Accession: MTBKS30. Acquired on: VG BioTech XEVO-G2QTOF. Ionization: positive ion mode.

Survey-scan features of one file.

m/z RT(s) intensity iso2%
136.075 107 5.4e2 -
202.182 107 4.9e2 -
165.054 107 9.5e2 -
175.086 108 1.6e3 -
176.091 108 6.5e2 -
420.224 108 1.0e3 -
406.208 108 1.2e3 -
202.183 109 5.3e2 -
139.095 109 1.2e3 -
174.124 109 7.9e2 -
309.204 109 5.5e2 -
415.206 110 5.3e2 -
174.126 110 5.0e2 -
352.140 111 6.3e2 -
181.049 111 7.5e2 -
139.038 111 4.9e2 -
189.122 112 4.7e2 -
146.166 112 5.2e2 -
268.104 112 8.4e2 -
268.111 112 5.0e2 -
258.149 112 5.8e2 -
167.070 112 9.6e2 -
86.096 113 9.7e2 -
146.060 113 8.5e2 -
212.093 113 6.6e2 -
268.107 113 6.5e2 -
258.147 114 8.5e2 -
212.089 114 6.7e2 -
188.127 114 5.4e2 -
249.128 114 5.1e2 -
237.093 114 5.5e2 -
249.126 115 6.6e2 -
232.098 115 5.7e2 -
476.127 115 5.2e2 -
166.085 115 5.4e2 -
605.230 115 7.2e2 -
152.057 116 8.5e2 -
128.951 116 4.6e2 -
211.063 116 4.5e2 -
158.961 116 1.5e3 -
259.076 116 7.6e2 -
130.966 116 6.3e2 -
305.170 116 6.2e2 -
125.065 116 7.6e2 -
171.065 116 6.9e2 -
181.050 116 8.7e2 -
476.121 117 1.5e3 -
139.039 117 7.6e2 -
251.136 117 6.2e2 -
326.144 117 5.7e2 -
249.122 118 7.4e2 -
355.101 118 5.9e2 -
146.060 118 9.8e2 -
346.113 118 1.5e3 -
237.088 118 1.5e3 -
259.074 118 7.0e2 -
202.950 118 4.9e2 -
265.155 118 9.9e2 -
249.124 118 7.1e2 -
184.060 118 4.9e2 -
198.084 118 4.6e2 -
258.145 119 8.9e2 -
415.100 119 7.3e2 -
259.074 120 9.4e2 -
605.238 120 1.1e3 -
165.054 120 8.7e2 -
302.088 120 7.3e2 -
198.083 120 7.2e2 -
251.141 120 5.9e2 -
476.130 120 8.8e2 -
211.060 120 1.1e3 -
544.249 120 7.0e2 -
137.060 120 7.8e2 -
151.036 121 4.8e2 -
309.198 121 5.5e2 -
165.057 121 4.8e2 -
249.126 121 4.9e2 -
544.235 121 1.0e3 -
124.040 121 4.6e2 -
176.089 121 5.7e2 -
476.134 122 5.7e2 -
605.252 122 5.1e2 -
468.154 122 7.3e2 -
229.108 122 8.3e2 -
605.227 122 1.1e3 -
251.139 122 4.7e2 -
233.981 122 6.5e2 -
318.041 122 7.1e2 -
211.097 122 5.3e2 -
476.118 123 1.5e3 -
325.113 123 6.2e2 -
433.222 123 5.5e2 -
163.062 123 5.2e2 -
582.164 123 4.9e2 -
229.107 123 1.2e3 -
306.099 123 1.0e3 -
480.245 123 9.7e2 -
433.229 123 5.0e2 -
400.148 123 4.8e2 -
85.029 123 6.1e2 -
476.122 123 1.5e3 -
145.049 123 1.3e3 -
582.156 123 8.3e2 -
209.091 123 5.3e2 -
474.101 123 5.2e2 -
127.039 124 9.8e2 -
400.153 124 7.2e2 -
306.103 124 7.4e2 -
172.580 124 4.9e2 -
371.143 124 4.9e2 -
146.165 124 8.9e2 -
163.059 124 6.6e2 -
240.162 124 5.2e2 -
361.179 124 1.1e3 -
249.122 124 6.7e2 -
474.108 124 5.8e2 -
97.028 124 4.7e2 -
318.042 124 6.8e2 -
400.146 125 7.5e2 -
166.086 125 7.1e2 -
197.059 125 7.4e2 -
474.103 125 5.0e2 -
476.115 125 1.0e3 -
251.139 125 9.2e2 -
286.140 127 6.8e2 -
271.076 127 5.0e2 -
209.043 127 5.9e2 -
130.966 127 5.0e2 -
282.118 127 6.5e2 -
181.050 128 1.2e3 -
309.194 128 6.0e2 -
506.136 128 4.8e2 -
356.105 128 8.3e2 -
293.118 128 8.4e2 -
141.052 128 4.5e2 -
169.050 128 6.7e2 -
370.144 128 1.1e3 -
197.058 128 5.0e2 -
370.138 129 8.9e2 -
150.073 129 5.0e2 -
313.090 129 5.0e2 -
603.219 129 4.5e2 -
293.113 129 6.0e2 -
127.070 129 1.2e3 -
337.091 129 5.2e2 -
225.087 129 5.1e2 -
400.148 129 5.8e2 -
607.250 129 5.5e2 -
190.108 129 5.2e2 -
141.959 129 4.6e2 -
328.194 129 8.1e2 -
373.107 129 5.1e2 -
414.193 130 9.2e2 -
345.145 130 8.4e2 -
371.097 130 5.8e2 -
197.046 130 5.0e2 -
350.093 130 4.9e2 -
353.086 130 8.2e2 -
139.039 130 7.9e2 -
337.096 130 5.4e2 -
467.050 130 8.3e2 -
373.115 130 5.8e2 -
411.072 130 7.2e2 -
356.107 130 8.9e2 -
147.065 130 4.7e2 -
414.192 130 1.4e3 -
353.090 131 6.5e2 -
606.233 131 1.0e3 -
309.199 131 5.7e2 -
606.242 131 6.9e2 -
259.129 131 1.1e3 -
370.149 131 6.0e2 -
157.048 131 4.6e2 -
400.146 132 8.3e2 -
502.267 132 5.1e2 -
178.050 132 1.2e3 -
370.144 133 1.3e3 -
400.149 133 6.6e2 -
322.211 133 7.8e2 -
115.086 133 8.3e2 -
394.048 133 5.8e2 -
279.109 133 5.7e2 -
125.566 133 5.1e2 -
427.208 134 8.1e2 -
123.044 134 9.6e2 -
322.213 134 1.2e3 -
138.055 135 8.9e2 -
373.111 135 5.5e2 -
413.190 135 7.5e2 -
171.066 135 5.0e2 -
167.070 135 4.9e2 -
356.102 135 5.3e2 -
157.049 135 5.0e2 -
147.065 135 5.4e2 -
250.131 135 1.0e3 -
373.116 135 7.2e2 -
209.092 136 1.6e3 -
356.107 136 5.2e2 -
149.060 136 7.3e2 -
606.242 136 6.5e2 -
136.076 136 4.6e2 -
138.091 137 7.8e2 -
131.049 137 7.4e2 -
427.211 137 5.2e2 -
121.065 137 1.2e3 -
828.213 137 4.8e2 -
285.124 137 4.6e2 -
603.224 137 6.8e2 -
135.569 137 6.0e2 -
542.225 138 9.0e2 -
415.099 138 4.8e2 -
181.075 138 6.6e2 -
181.086 138 7.3e2 -
362.140 138 5.1e2 -
414.196 138 1.4e3 -
137.060 138 6.6e2 -
192.062 138 5.2e2 -
165.055 138 9.2e2 -
137.059 138 5.0e2 -
237.089 139 4.9e2 -
422.199 139 4.8e2 -
307.090 139 4.7e2 -
232.099 139 4.5e2 -
162.572 139 4.9e2 -
466.675 139 7.9e2 -
481.173 139 5.9e2 -
280.106 139 5.3e2 -
603.225 139 7.1e2 -
324.141 139 5.6e2 -
188.038 140 1.6e3 -
603.217 140 7.0e2 -
130.966 140 6.5e2 -
241.590 140 5.2e2 -
558.218 140 1.0e3 -
232.577 140 5.8e2 -
414.200 140 5.5e2 -
210.113 140 1.0e3 -
286.099 140 5.9e2 -
307.111 140 7.2e2 -
162.572 140 8.3e2 -
158.961 141 1.5e3 -
558.211 141 1.1e3 -
324.136 141 9.3e2 -
221.095 141 7.1e2 -
410.135 141 5.9e2 -
210.078 141 4.9e2 -
305.064 141 1.2e3 -
145.061 141 8.1e2 -
281.096 141 7.8e2 -
554.196 141 8.8e2 -
382.186 141 7.7e2 -
280.108 141 7.2e2 -
429.167 141 5.3e2 -
195.068 141 4.7e2 -
481.177 141 1.4e3 -
603.226 141 8.3e2 -
247.594 141 7.7e2 -
205.571 141 6.0e2 -
410.139 141 5.6e2 -
182.570 141 5.3e2 -
195.577 141 6.9e2 -
115.086 141 5.0e2 -
215.086 141 5.1e2 -
428.168 141 1.5e3 11
355.149 141 6.3e2 -
281.101 141 5.7e2 -
261.581 141 7.8e2 -
271.096 141 7.3e2 -
286.096 141 7.0e2 -
285.597 142 1.6e3 -
606.235 142 1.4e3 -
241.594 142 7.6e2 -
195.065 142 4.5e2 -
197.083 142 8.5e2 -
250.130 142 5.4e2 -
270.596 142 1.4e3 -
554.190 142 7.0e2 -
280.108 142 6.7e2 -
619.251 142 9.2e2 -
232.581 142 5.2e2 -
227.100 142 1.2e3 -
385.113 142 8.5e2 -
197.080 142 4.9e2 -
281.097 142 7.1e2 -
221.092 143 1.0e3 -
428.174 143 8.3e2 -
280.112 143 6.1e2 -
158.116 143 5.1e2 -
251.105 143 4.7e2 -
171.065 143 1.3e3 -
355.100 143 4.5e2 -
221.120 143 6.7e2 -
169.049 143 5.1e2 -
308.197 144 7.5e2 -
139.039 144 7.6e2 -
619.262 144 5.5e2 -
322.212 144 1.3e3 -
606.247 144 5.1e2 -
554.194 144 6.2e2 -
202.108 144 5.8e2 -
204.103 144 4.6e2 -
251.467 145 1.4e3 -
115.087 145 1.1e3 -
89.108 145 5.0e2 -
503.274 145 4.5e2 -
221.127 145 1.6e3 -
322.215 145 1.2e3 -
554.181 145 5.0e2 -
254.148 145 1.0e3 -
141.958 146 6.7e2 -
236.118 146 4.8e2 -
265.118 146 1.1e3 -
232.098 146 8.7e2 -
308.197 146 5.2e2 -
204.102 146 5.2e2 -
427.169 147 7.9e2 -
241.089 147 5.1e2 -
251.092 147 7.6e2 -
355.153 147 4.8e2 -
660.174 147 5.0e2 -
322.209 147 7.5e2 -
517.154 147 6.0e2 -
251.100 148 7.0e2 -
203.140 148 7.1e2 -
607.235 148 5.5e2 -
660.166 149 4.7e2 -
193.071 149 5.9e2 -
270.095 149 4.6e2 -
660.173 149 6.3e2 -
658.153 149 5.6e2 -
355.102 149 9.9e2 -
603.225 150 5.0e2 -
218.116 150 6.9e2 70
147.044 150 6.8e2 -
253.146 150 6.6e2 -
130.966 151 6.1e2 -
606.231 151 7.5e2 -
249.128 152 7.5e2 -
182.987 152 5.5e2 -
234.114 153 7.1e2 -
178.051 153 4.8e2 -
213.076 153 8.8e2 -
209.155 153 4.9e2 -
281.100 154 1.5e3 -
139.039 154 5.4e2 -
606.240 154 4.5e2 -
517.131 154 4.7e2 -
155.070 154 4.5e2 -
547.195 154 4.8e2 -
199.060 154 5.9e2 -
335.110 154 1.4e3 -
212.068 154 4.6e2 -
135.101 155 7.8e2 -
130.966 155 5.6e2 -
158.961 155 1.4e3 -
213.078 155 4.7e2 -
691.189 155 7.5e2 -
709.211 155 7.5e2 -
606.234 156 7.3e2 -
335.115 156 5.8e2 -
168.067 156 4.6e2 -
348.152 156 4.8e2 -
852.312 156 5.7e2 -
207.101 157 7.1e2 -
691.174 158 6.8e2 -
501.140 158 6.3e2 -
258.135 158 1.5e3 -
273.061 158 8.5e2 -
193.071 158 6.6e2 -
711.196 158 6.5e2 -
691.194 158 1.4e3 12
519.149 158 8.2e2 -
224.129 158 5.6e2 -
404.224 159 6.2e2 -
454.169 159 6.2e2 -
242.139 159 1.3e3 -
518.139 159 1.1e3 -
708.182 159 8.4e2 -
747.154 159 5.2e2 -
726.231 159 4.8e2 -
1415.377 159 5.7e2 -
736.158 159 5.2e2 -
516.122 160 1.0e3 -
803.139 160 9.2e2 -
736.152 160 7.2e2 -
181.050 160 5.0e2 -
712.217 160 4.9e2 -
142.086 160 5.2e2 -
1418.400 160 9.7e2 20
224.132 160 5.3e2 -
735.657 160 5.1e2 -
500.135 160 5.1e2 -
205.127 160 5.0e2 -
1417.385 160 1.4e3 -
705.168 160 1.5e3 -
341.066 160 1.1e3 -
516.115 160 7.3e2 -
971.340 160 6.9e2 -
804.139 160 5.6e2 -
705.154 161 9.0e2 -
